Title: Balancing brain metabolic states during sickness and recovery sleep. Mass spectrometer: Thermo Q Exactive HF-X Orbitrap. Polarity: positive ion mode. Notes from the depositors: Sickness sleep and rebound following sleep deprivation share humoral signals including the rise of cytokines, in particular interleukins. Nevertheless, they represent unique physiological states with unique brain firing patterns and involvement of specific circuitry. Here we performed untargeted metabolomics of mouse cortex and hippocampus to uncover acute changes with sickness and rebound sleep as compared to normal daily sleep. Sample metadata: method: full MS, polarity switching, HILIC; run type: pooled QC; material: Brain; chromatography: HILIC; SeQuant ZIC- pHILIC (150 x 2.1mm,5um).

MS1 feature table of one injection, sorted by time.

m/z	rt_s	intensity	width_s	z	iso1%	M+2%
207.124	585	5.8e5	54	-	-	-
819.124	585	5.3e5	7	-	-	-
96.044	585	3.8e5	9	-	-	-
616.044	585	3.6e5	6	-	-	-
423.078	586	2.2e6	7	1	13	-
249.045	586	1.8e6	9	-	-	-
290.020	586	1.3e6	8	-	-	-
184.069	586	5.6e5	15	-	-	-
126.055	586	4.7e5	10	-	-	-
239.031	586	4.5e5	8	-	-	-
213.040	586	4.3e5	7	-	-	-
141.091	586	3.6e5	57	-	-	-
216.014	586	3.1e5	6	-	-	-
131.034	586	2.7e5	9	-	-	-
136.062	587	3.4e6	7	-	-	-
215.102	587	1.1e6	9	1	11	-
148.072	587	6.3e5	9	-	-	-
198.076	587	4.4e5	8	-	-	-
137.046	588	3.6e6	3	-	-	-
639.071	588	2.2e6	6	1	13	-
324.058	588	1.2e6	8	-	-	-
384.149	588	1.2e6	9	1	21	-
615.153	588	1.0e6	9	1	18	-
327.252	588	4.4e5	84	-	-	-
172.097	588	2.8e5	79	-	-	-
239.139	589	3.1e6	94	1	13	-
855.065	589	2.0e6	6	1	33	-
450.018	589	1.7e6	8	1	11	-
102.128	589	1.5e6	77	-	-	-
560.089	589	1.2e6	4	1	14	-
506.013	589	9.5e5	7	-	-	-
241.049	589	8.3e5	7	-	-	-
516.425	589	8.2e5	106	-	-	-
282.118	589	7.0e5	12	-	-	-
639.123	589	4.3e5	12	-	-	-
544.456	589	4.2e5	44	1	35	-
107.009	589	4.0e5	9	-	-	-
465.992	589	2.9e5	6	-	-	-
604.000	589	2.6e5	7	-	-	-
776.083	590	1.7e6	7	1	25	-
